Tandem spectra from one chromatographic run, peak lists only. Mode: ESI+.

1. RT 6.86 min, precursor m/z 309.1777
peaks = {157.1225: 999, 292.1524: 961, 307.2118: 961, 221.1514: 829, 180.1337: 773, 194.9803: 735, 237.9504: 716, 307.1636: 698, 302.2080: 678, 255.1068: 660, 276.2292: 490}

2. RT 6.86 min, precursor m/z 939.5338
peaks = {470.3108: 999, 302.1595: 273, 471.3126: 267, 266.2113: 141, 238.2167: 99, 472.3167: 54, 239.2170: 38, 380.2776: 36, 303.1626: 35, 267.2133: 22}

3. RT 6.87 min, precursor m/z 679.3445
peaks = {619.3817: 999, 328.1789: 879, 557.3788: 839, 575.3882: 695, 497.3629: 663, 636.4062: 615, 617.4020: 583, 399.2416: 527, 610.7055: 527, 343.1950: 512, 361.1884: 512, 224.1348: 495, 652.7084: 495, 542.7319: 487, 119.0845: 472, 618.3995: 472, 635.4157: 448, 359.1850: 423}

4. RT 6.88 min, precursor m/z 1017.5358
peaks = {548.3207: 999, 492.2935: 421, 549.3212: 285, 493.2980: 179, 550.3209: 73, 380.1686: 67, 508.3265: 31, 476.2990: 28, 494.2974: 22, 420.2756: 21}

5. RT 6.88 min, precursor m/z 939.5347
peaks = {470.3124: 999, 302.1608: 319, 471.3153: 239, 238.2169: 154, 266.2114: 145, 472.3163: 78, 303.1649: 59, 380.2791: 44, 267.2157: 39, 239.2193: 29}

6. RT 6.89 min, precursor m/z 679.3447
peaks = {617.4031: 999, 557.3816: 964, 515.3633: 717, 558.3832: 710, 497.3617: 641, 498.3540: 531, 575.3868: 448, 492.2926: 434, 618.4060: 427, 531.3660: 413, 635.4045: 393, 384.2062: 386, 667.8983: 386, 442.2542: 372, 618.3315: 365, 166.1084: 358, 473.7971: 358, 417.2713: 345}

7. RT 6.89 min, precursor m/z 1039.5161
peaks = {570.2999: 999, 498.2780: 860, 571.3062: 562, 514.2753: 415, 442.2553: 383, 1005.5594: 369, 515.2806: 320, 566.2415: 256, 384.2158: 232, 443.2660: 222, 499.2766: 205, 933.5582: 181, 1035.6085: 173, 517.2913: 161, 385.2174: 159, 492.2920: 159, 549.3066: 153, 862.5139: 147}

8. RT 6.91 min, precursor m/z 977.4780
peaks = {442.2540: 999, 514.2748: 686, 508.2663: 356, 328.1866: 227, 719.4538: 201, 492.2949: 157, 340.1805: 155, 605.3848: 144, 454.2471: 137, 526.2689: 133, 322.1694: 126, 509.2688: 100, 720.4568: 81, 606.3879: 72, 436.2417: 66, 443.2562: 65, 791.4629: 41, 510.2701: 38}

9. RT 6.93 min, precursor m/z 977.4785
peaks = {442.2542: 999, 514.2739: 808, 508.2660: 360, 719.4507: 252, 328.1850: 160, 322.1671: 152, 492.2927: 150, 509.2700: 145, 605.3797: 140, 340.1792: 131, 526.2703: 115, 720.4532: 109, 443.2567: 106, 515.2747: 85, 506.3092: 80, 454.2406: 54, 436.2386: 51, 358.1937: 50}

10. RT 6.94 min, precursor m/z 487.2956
peaks = {470.3109: 999, 266.2124: 336, 471.3120: 286, 322.1679: 250, 306.2034: 220, 302.1583: 215, 420.2711: 196, 340.1796: 193, 380.2802: 112, 358.1876: 88, 472.3187: 86, 238.2162: 86, 267.2099: 76, 436.2393: 72, 116.0699: 64, 230.1397: 60, 323.1729: 52, 341.1841: 48}

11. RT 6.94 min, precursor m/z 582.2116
peaks = {328.1845: 999, 514.2722: 539, 515.2824: 396, 442.2536: 330, 443.2685: 226, 508.2492: 154, 516.2812: 150, 329.1887: 115, 554.3668: 115, 526.2694: 95, 322.1499: 93, 542.2481: 82, 224.0394: 79, 424.2779: 75, 384.2014: 73, 569.7049: 73, 231.1375: 72, 278.1140: 72}

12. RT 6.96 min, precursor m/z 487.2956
peaks = {470.3097: 999, 471.3133: 334, 322.1664: 290, 266.2135: 238, 340.1816: 185, 306.2066: 154, 302.1603: 142, 420.2698: 120, 472.3209: 99, 380.2818: 87, 238.2176: 78, 454.2458: 69, 421.2712: 58, 288.1994: 56, 353.2445: 55, 453.2700: 54, 341.1879: 51, 267.2155: 51}

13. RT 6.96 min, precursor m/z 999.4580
peaks = {442.2526: 999, 861.5107: 552, 514.2711: 534, 933.5355: 424, 458.2252: 294, 819.4619: 281, 530.2502: 273, 515.2751: 255, 414.2219: 253, 747.4475: 212, 934.5291: 194, 855.4940: 190, 997.5958: 165, 443.2510: 155, 492.2907: 151, 459.2252: 149, 328.1880: 143, 576.2292: 139}

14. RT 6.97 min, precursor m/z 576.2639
peaks = {516.2881: 999, 517.2900: 708, 514.2729: 696, 444.2700: 665, 413.3752: 622, 330.2027: 469, 445.2726: 340, 408.1635: 282, 492.2920: 271, 390.1616: 256, 515.2720: 242, 328.1849: 239, 414.3651: 210, 508.7690: 167, 210.1148: 164, 442.2517: 158, 233.1505: 153, 329.1903: 153}

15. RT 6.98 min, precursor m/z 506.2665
peaks = {292.1879: 999, 392.2375: 454, 406.2538: 310, 293.1941: 198, 322.1789: 171, 331.4044: 160, 474.2424: 139, 316.1726: 128, 331.1834: 126, 368.8759: 126, 330.8613: 120, 415.0551: 120, 259.1233: 118, 310.9340: 118, 330.2047: 118, 459.5364: 118, 177.1131: 115, 203.1768: 115}

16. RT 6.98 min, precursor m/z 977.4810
peaks = {492.2905: 999, 506.3076: 639, 507.3105: 334, 719.4395: 328, 508.2681: 276, 442.2541: 271, 514.2766: 229, 493.3029: 210, 515.2787: 210, 454.2428: 130, 720.4619: 124, 605.3762: 120, 582.2750: 107, 270.9741: 97, 810.4496: 97, 905.5557: 97, 508.3164: 95, 420.2800: 92}

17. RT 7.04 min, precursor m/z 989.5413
peaks = {506.3079: 999, 507.3091: 543, 508.3140: 107, 406.2533: 85, 392.2372: 78, 775.3409: 59, 875.7222: 57, 476.3468: 56, 252.1990: 55, 385.1816: 55, 274.1704: 53, 481.2879: 52, 538.1124: 50, 781.2494: 50, 515.2659: 49, 424.9102: 48, 505.9913: 48, 393.2436: 47}

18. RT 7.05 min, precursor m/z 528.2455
peaks = {314.1701: 999, 414.2199: 481, 428.2394: 444, 315.1741: 343, 415.2215: 130, 429.2426: 107, 332.1786: 89, 301.1541: 86, 525.2878: 85, 526.2879: 80, 468.3014: 67, 333.1778: 65, 243.9446: 61, 339.1711: 61, 265.0399: 60, 313.9760: 59, 133.0909: 55, 509.3411: 55}

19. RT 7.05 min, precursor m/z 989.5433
peaks = {506.3073: 999, 507.3113: 501, 392.2403: 72, 484.3312: 56, 775.3579: 52, 508.3095: 41, 776.3638: 36, 300.1537: 34, 506.2233: 33, 591.3475: 33, 833.3324: 32, 506.4221: 31, 664.2772: 31, 428.2357: 30, 898.4273: 30, 377.2839: 28, 486.3276: 28, 891.7429: 28}

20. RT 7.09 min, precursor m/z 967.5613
peaks = {484.3270: 999, 485.3276: 570, 330.1890: 336, 224.2005: 298, 428.2252: 165, 314.1700: 141, 528.2715: 133, 252.1957: 125, 253.2058: 121, 444.2356: 119, 900.9219: 107, 470.3210: 105, 754.3961: 103, 753.3855: 101, 155.1413: 99, 237.2053: 99, 366.2615: 99, 704.3806: 99}

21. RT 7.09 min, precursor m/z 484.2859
peaks = {252.1966: 999, 330.1919: 761, 224.2012: 441, 366.2633: 244, 352.2480: 167, 331.1927: 144, 253.1992: 142, 367.2667: 69, 225.2037: 69, 238.1805: 67, 482.3114: 43, 344.2068: 42, 230.1380: 39, 167.1434: 38, 210.1865: 37, 368.2722: 31, 264.1968: 28, 353.2509: 26}

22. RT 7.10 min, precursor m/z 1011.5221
peaks = {428.2372: 999, 528.2897: 551, 414.2253: 347, 506.3029: 286, 429.2380: 284, 415.2166: 192, 314.1692: 123, 507.3011: 123, 528.3536: 108, 430.2527: 103, 768.4442: 101, 507.3286: 97, 522.2889: 97, 429.1029: 95, 953.9620: 95, 508.3177: 93, 565.1603: 93, 302.1631: 90}

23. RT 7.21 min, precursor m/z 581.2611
peaks = {421.2368: 999, 493.2589: 650, 553.2739: 520, 421.4844: 445, 579.3448: 438, 312.1494: 424, 422.2424: 424, 408.2193: 417, 479.2604: 390, 495.2792: 370, 141.9962: 356, 565.2841: 356, 156.9856: 349, 332.8079: 329, 539.3129: 329, 252.1953: 315, 292.9253: 315, 375.7093: 315}

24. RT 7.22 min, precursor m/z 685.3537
peaks = {497.3087: 999, 429.1731: 798, 683.4340: 798, 498.3079: 483, 201.0867: 463, 313.2815: 443, 523.4496: 396, 528.3086: 396, 406.2648: 369, 596.2933: 362, 432.3861: 355, 661.2356: 349, 419.2409: 342, 239.2482: 329, 226.9467: 322, 501.0937: 309, 137.1311: 302, 60.9538: 295}

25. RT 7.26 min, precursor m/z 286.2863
peaks = {284.3336: 999, 151.1529: 380, 222.1796: 372, 267.2278: 364, 232.1160: 348, 268.2933: 341, 105.0722: 333, 201.1827: 317, 215.0580: 317, 266.1848: 317, 268.0838: 317, 226.9498: 294}

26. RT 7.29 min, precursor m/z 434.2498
peaks = {374.2719: 999, 432.2662: 646, 292.8607: 634, 355.2188: 634, 379.1650: 609, 424.3077: 597, 414.3144: 585, 215.1135: 561, 291.1575: 561, 249.1055: 548, 126.9752: 536, 343.7082: 536, 312.3184: 524, 431.3817: 524, 416.2808: 512, 144.0974: 500, 287.2362: 500, 336.6811: 500}

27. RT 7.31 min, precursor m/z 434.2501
peaks = {182.0804: 999, 333.6831: 821, 432.2744: 780, 207.0464: 739, 229.0827: 712, 418.2312: 684, 431.6996: 684, 180.1784: 657, 350.1111: 657, 205.0530: 643, 414.3546: 643, 353.7165: 616, 397.3573: 616, 416.2683: 616, 114.0542: 602, 228.1204: 575, 322.2369: 575, 390.2900: 575}

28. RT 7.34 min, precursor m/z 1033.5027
peaks = {428.2380: 999, 833.4846: 549, 528.2878: 356, 933.5376: 348, 834.4828: 254, 529.2954: 225, 429.2387: 212, 733.4359: 204, 328.1837: 170, 934.5505: 133, 734.4421: 124, 430.2410: 93, 835.4926: 84, 935.5325: 80, 551.3170: 75, 936.5602: 73, 418.2021: 65, 405.2400: 64}

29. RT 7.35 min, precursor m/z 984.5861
peaks = {506.3077: 999, 507.3107: 199, 484.3259: 121, 406.2544: 52, 238.2184: 33, 485.3323: 29, 316.1718: 25}

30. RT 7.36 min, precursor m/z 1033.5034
peaks = {428.2377: 999, 528.2886: 568, 833.4859: 463, 933.5437: 340, 934.5409: 291, 834.4942: 255, 429.2420: 232, 529.2902: 165, 733.4301: 160, 734.4421: 158, 328.1867: 125, 835.4821: 110, 935.5486: 91, 430.2518: 70, 633.3889: 69, 548.3143: 59, 833.6678: 49, 736.4390: 47}

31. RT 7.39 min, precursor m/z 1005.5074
peaks = {428.2373: 999, 528.2899: 758, 506.3076: 400, 520.3236: 387, 522.2825: 355, 340.1745: 235, 705.4346: 229, 322.1654: 206, 440.2358: 148, 805.4815: 143, 429.2384: 140, 596.2799: 139, 406.2541: 137, 507.3127: 126, 521.3234: 114, 523.2838: 112, 341.1831: 108, 606.3834: 101}

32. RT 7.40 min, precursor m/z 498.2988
peaks = {484.3283: 999, 224.1991: 241, 485.3277: 236, 252.1940: 235, 366.2620: 170, 316.1744: 164, 344.2044: 164, 345.2100: 137, 253.2010: 134, 266.2099: 127, 496.3215: 113, 97.0690: 102, 140.1387: 83, 243.1188: 83, 284.2326: 80, 463.3701: 79, 408.2817: 77, 422.2890: 74}

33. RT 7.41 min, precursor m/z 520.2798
peaks = {406.2546: 999, 292.1897: 483, 407.2562: 304, 322.1702: 170, 422.2249: 151, 340.1785: 123, 293.1884: 109, 440.2434: 109, 518.3021: 93, 331.1902: 80, 408.2644: 80, 138.0642: 75, 424.2448: 75, 265.9666: 74, 269.1069: 72, 501.4532: 71, 220.1522: 68, 457.2654: 68}

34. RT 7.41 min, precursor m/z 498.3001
peaks = {252.1947: 999, 484.3246: 922, 366.2615: 592, 344.2068: 575, 224.2000: 537, 253.2011: 266, 345.2114: 253, 266.2076: 200, 485.3306: 194, 230.1320: 178, 316.1755: 139, 212.1340: 114, 163.0960: 112, 225.2350: 110, 254.2049: 110, 292.9313: 108, 367.2671: 108, 452.3394: 108}

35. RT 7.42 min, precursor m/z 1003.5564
peaks = {506.3086: 999, 520.3229: 821, 521.3239: 271, 507.3131: 238, 428.2341: 176, 522.2770: 159, 328.1879: 114, 528.2859: 101, 322.1667: 86, 522.3308: 85, 705.4290: 75, 314.1776: 69, 1001.5675: 57, 523.2886: 56, 775.3398: 56, 1000.4849: 54, 244.0810: 53, 508.3107: 53}

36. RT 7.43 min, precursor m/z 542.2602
peaks = {314.1708: 999, 428.2379: 308, 315.1732: 179, 292.1723: 94, 286.3187: 91, 429.2356: 91, 315.2175: 87, 539.9351: 84, 390.2652: 81, 316.1762: 77, 344.1644: 74, 159.0434: 72, 177.1233: 71, 109.0987: 68, 121.1010: 65, 332.1791: 65, 469.2893: 65, 306.2119: 64}

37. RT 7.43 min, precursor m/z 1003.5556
peaks = {520.3217: 999, 506.3069: 775, 521.3279: 349, 507.3085: 245, 522.3253: 141, 508.3183: 109, 542.3033: 101, 428.2335: 93, 407.2627: 71, 423.2534: 68, 340.1751: 65, 485.3410: 59, 520.1712: 52, 487.0210: 51, 792.2233: 49, 363.1771: 48, 521.0871: 47, 580.1321: 47}

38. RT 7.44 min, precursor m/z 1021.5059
peaks = {520.3226: 999, 521.3262: 577, 428.2337: 163, 406.2505: 125, 522.3278: 92, 705.4357: 71, 569.2389: 56, 430.2431: 55, 429.2478: 53, 543.3105: 50, 407.2563: 48, 691.4299: 48, 591.3629: 47, 692.4216: 46, 542.3044: 40, 511.2796: 38, 484.3114: 37, 292.2301: 35}

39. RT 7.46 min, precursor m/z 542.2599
peaks = {314.1700: 999, 428.2399: 432, 315.1748: 210, 429.2384: 193, 316.1752: 45, 355.3452: 33, 430.2434: 33, 427.9369: 33, 522.4156: 33, 314.2245: 30, 359.3053: 30, 313.9298: 27, 317.1954: 27, 540.3979: 27, 114.0518: 26, 130.1555: 26, 139.0455: 26, 439.2047: 26}

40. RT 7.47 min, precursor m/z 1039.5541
peaks = {428.2393: 999, 542.3058: 416, 429.2404: 278, 520.3232: 238, 543.3066: 174, 314.1724: 113, 430.2422: 97, 521.3216: 83, 544.3099: 76, 1034.6013: 57, 692.4194: 52, 308.1544: 48, 315.1733: 41, 1036.6052: 38, 542.3824: 37, 522.3268: 34, 405.0954: 32, 431.2804: 32}

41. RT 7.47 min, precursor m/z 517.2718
peaks = {406.2568: 999, 292.1885: 282, 407.2602: 124, 498.3415: 59, 293.1912: 20}

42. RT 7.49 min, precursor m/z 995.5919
peaks = {498.3421: 999, 499.3448: 230, 344.2071: 225, 252.1965: 174, 224.2023: 156, 366.2623: 76, 500.3462: 57, 345.2086: 49, 253.2003: 24}

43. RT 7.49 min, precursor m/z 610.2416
peaks = {314.1690: 999, 542.3052: 652, 428.2385: 541, 315.1745: 274, 429.2427: 220, 500.3716: 95, 316.1760: 86, 543.3057: 80, 430.2355: 77, 256.0673: 75, 496.2232: 75, 542.3889: 74, 544.3142: 74, 326.1625: 72, 433.2215: 71, 550.2336: 71, 315.3628: 69, 525.2483: 69}

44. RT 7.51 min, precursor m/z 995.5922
peaks = {498.3434: 999, 499.3465: 265, 344.2081: 195, 252.1967: 153, 224.2019: 123, 500.3493: 65, 366.2637: 58, 345.2112: 51, 253.1993: 28}

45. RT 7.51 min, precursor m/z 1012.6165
peaks = {520.3278: 999, 521.3285: 195, 498.3431: 121, 406.2566: 60, 499.3456: 36, 252.1959: 23}

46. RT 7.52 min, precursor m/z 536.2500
peaks = {308.1532: 999, 440.2252: 599, 282.1710: 478, 326.1648: 455, 520.3909: 389, 309.1525: 333, 304.2109: 316, 314.1704: 316, 426.2729: 311, 382.2704: 289, 265.1699: 283, 327.1665: 272, 444.2026: 272, 311.1591: 261, 328.1632: 261, 441.2248: 261, 248.1768: 255, 364.2408: 255}

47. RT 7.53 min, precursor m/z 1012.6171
peaks = {520.3287: 999, 521.3292: 321, 498.3436: 177, 406.2576: 80, 499.3470: 42, 344.2072: 27, 252.1965: 25}

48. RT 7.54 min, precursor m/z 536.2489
peaks = {326.1640: 999, 308.1559: 659, 344.1744: 591, 314.1705: 530, 327.1666: 530, 309.1520: 510, 422.2263: 496, 441.2269: 442, 395.2110: 381, 441.1261: 353, 457.6711: 333, 159.1243: 319, 168.0268: 299, 328.1601: 292, 422.9891: 292, 423.2137: 292, 252.0627: 285, 452.2816: 285}

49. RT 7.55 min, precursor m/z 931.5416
peaks = {520.3248: 999, 521.3268: 296, 406.2572: 110, 522.3283: 60}

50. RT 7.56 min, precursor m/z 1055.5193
peaks = {428.2372: 999, 833.4836: 564, 947.5529: 409, 444.2102: 380, 827.4675: 363, 542.3043: 348, 713.3937: 254, 429.2379: 227, 558.2811: 211, 520.3251: 201, 941.5398: 173, 834.4914: 157, 719.4229: 150, 1053.5841: 140, 440.2027: 117, 828.4725: 116, 942.5683: 116, 948.5524: 110}

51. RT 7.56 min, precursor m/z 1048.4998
peaks = {428.2366: 999, 520.3233: 613, 542.3079: 466, 438.1949: 243, 1040.6449: 232, 593.3217: 217, 1039.6282: 201, 406.2547: 192, 521.3260: 192, 439.1948: 179, 707.3727: 171, 429.2412: 153, 314.1758: 143, 343.1458: 143, 558.2671: 139, 941.5563: 139, 834.4806: 136, 394.2012: 129}

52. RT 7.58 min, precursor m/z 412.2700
peaks = {352.2853: 999, 353.2876: 234, 144.1021: 124, 209.1919: 75, 142.0853: 36, 354.2896: 33, 227.1981: 29, 135.1166: 27, 306.2368: 24, 97.1037: 21}

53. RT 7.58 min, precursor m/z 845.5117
peaks = {434.2869: 999, 435.2902: 283, 374.2663: 123, 375.2705: 29, 436.2929: 23}

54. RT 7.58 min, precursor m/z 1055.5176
peaks = {428.2392: 999, 833.4849: 708, 542.3017: 564, 834.4827: 288, 719.4141: 279, 947.5505: 259, 948.5460: 235, 444.2104: 216, 558.2871: 178, 314.1695: 167, 559.2991: 149, 595.3223: 140, 713.3956: 133, 522.3171: 131, 941.5320: 119, 434.2891: 117, 452.7513: 115, 827.4671: 111}

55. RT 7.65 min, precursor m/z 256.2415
peaks = {102.0957: 999, 116.1079: 831, 145.1046: 784, 101.0070: 723, 189.1192: 676, 229.0286: 661, 195.9180: 538}

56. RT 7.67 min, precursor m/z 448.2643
peaks = {411.2220: 999, 197.0781: 861, 227.9519: 819, 353.6660: 805, 401.8235: 805, 226.9587: 749, 243.9387: 749, 194.0871: 708, 334.2380: 694, 445.2640: 694, 446.7514: 666, 443.2009: 652, 402.8691: 625, 417.1985: 625, 408.9658: 611, 399.2314: 597, 227.0426: 583, 206.1113: 569}

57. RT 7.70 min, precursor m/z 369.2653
peaks = {351.2694: 999, 350.2622: 863, 207.1739: 740, 317.9509: 740, 353.1924: 715, 302.1942: 617, 243.1808: 592, 342.1822: 592, 332.1762: 580, 142.0819: 555, 212.9941: 543, 286.1005: 543, 327.1989: 543, 177.1184: 518, 187.0534: 493, 301.2073: 493, 144.0971: 481, 309.3188: 481}

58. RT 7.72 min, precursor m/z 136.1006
peaks = {121.0901: 999, 106.0644: 278, 122.0917: 166, 115.0293: 139}

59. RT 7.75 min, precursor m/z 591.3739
peaks = {411.3617: 999, 412.3630: 313, 413.3723: 135, 429.3685: 130, 394.3596: 95, 176.1166: 80, 239.1826: 78, 271.2103: 77, 152.1526: 61, 145.1099: 60, 140.0730: 55, 345.3440: 53, 431.3959: 53, 459.3281: 49, 337.2872: 48, 538.1124: 48, 542.6911: 48, 149.1304: 47}

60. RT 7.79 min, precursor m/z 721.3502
peaks = {539.3728: 999, 599.3927: 581, 659.4064: 535, 661.3936: 469, 617.3987: 460, 557.3774: 337, 399.2691: 271, 660.4068: 259, 434.2810: 229, 540.3708: 226, 601.3898: 223, 600.3916: 217, 663.3855: 214, 661.5788: 193, 662.3893: 193, 459.2731: 187, 718.4159: 171, 717.5256: 165}

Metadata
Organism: Cyanobacteria
MS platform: maXis
Preparation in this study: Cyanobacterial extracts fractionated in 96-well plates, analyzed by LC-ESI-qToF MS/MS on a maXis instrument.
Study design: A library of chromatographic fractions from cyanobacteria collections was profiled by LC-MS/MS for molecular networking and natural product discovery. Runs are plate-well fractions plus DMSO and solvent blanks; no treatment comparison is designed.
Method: LC-ESI-qToF MS/MS, maXis
Data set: Cyanobacteria
Repository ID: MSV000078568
